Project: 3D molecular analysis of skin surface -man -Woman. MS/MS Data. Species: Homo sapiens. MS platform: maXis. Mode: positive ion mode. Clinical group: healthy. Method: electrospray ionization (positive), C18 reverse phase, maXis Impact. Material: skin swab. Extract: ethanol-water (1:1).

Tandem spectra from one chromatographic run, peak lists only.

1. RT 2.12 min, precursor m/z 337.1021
176.930:17
187.774:8
218.905:16
221.158:20
248.954:17
261.134:13
282.271:15
295.196:14
313.810:23
335.223:14
337.104:100

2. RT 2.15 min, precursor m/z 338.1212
134.087:47
182.854:100
263.051:71
278.920:71
285.278:49
293.192:56
295.196:58
297.155:62
302.123:13
310.129:67
311.181:58
323.226:64
334.181:22

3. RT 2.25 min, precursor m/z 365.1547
117.842:81
177.110:60
194.790:98
204.930:47
258.951:100
261.098:49
267.063:62
281.195:85
302.051:79
318.662:64
319.142:85
321.201:53
326.171:66
348.373:70
350.271:62
358.940:81
363.217:41

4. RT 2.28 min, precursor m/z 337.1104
109.071:50
181.157:75
191.072:98
199.190:60
221.081:100
225.106:63
227.234:88
233.080:85
243.231:63
244.985:95
278.206:68
281.098:88
292.909:77
293.175:60
295.774:73
297.167:68
298.866:50
299.203:58
304.192:87
310.950:50
313.204:72
335.182:72

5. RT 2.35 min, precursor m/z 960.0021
387.789:37
427.147:50
647.125:46
669.986:31
733.061:100
749.038:73
754.982:60
800.920:46
840.506:62
896.503:88
903.525:58
958.005:38

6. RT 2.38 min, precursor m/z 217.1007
106.006:93
130.047:78
144.081:100
171.138:69
215.009:78
215.088:45

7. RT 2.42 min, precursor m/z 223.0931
159.124:38
159.976:48
193.977:41
219.141:56
221.081:37
223.095:100

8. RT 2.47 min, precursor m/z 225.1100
90.905:52
117.958:36
147.113:21
149.101:15
158.964:25
174.064:33
185.992:32
198.959:40
205.044:28
207.147:33
208.979:26
209.192:50
223.097:100
225.113:41

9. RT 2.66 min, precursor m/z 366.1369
110.027:34
153.091:27
166.075:29
216.143:16
238.105:23
250.284:30
255.093:16
270.069:32
270.934:41
275.992:20
301.141:22
302.971:27
307.258:25
311.083:34
321.123:29
327.059:25
339.290:23
341.181:23
359.259:18
359.724:19
363.922:28
366.134:100

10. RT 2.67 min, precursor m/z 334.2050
149.058:80
181.084:100
223.107:45
231.984:84
256.768:11
269.762:91
295.048:80
298.223:45
303.096:57
306.884:79

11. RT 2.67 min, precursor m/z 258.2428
109.100:87
145.065:53
164.075:53
181.047:68
183.101:66
201.907:40
213.105:56
213.131:18
217.124:60
220.114:100
221.190:50
225.100:55
225.901:19
229.218:71
230.217:68
233.013:65
238.041:50
256.028:44
256.264:42

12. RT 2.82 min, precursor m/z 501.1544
110.073:13
116.915:14
203.048:10
209.085:11
281.135:10
285.167:11
301.142:9
313.027:9
321.118:10
325.086:10
332.140:11
341.182:9
347.022:13
351.105:10
374.073:9
384.102:9
391.175:9
421.158:11
486.928:10
492.075:12
499.160:11
501.158:100
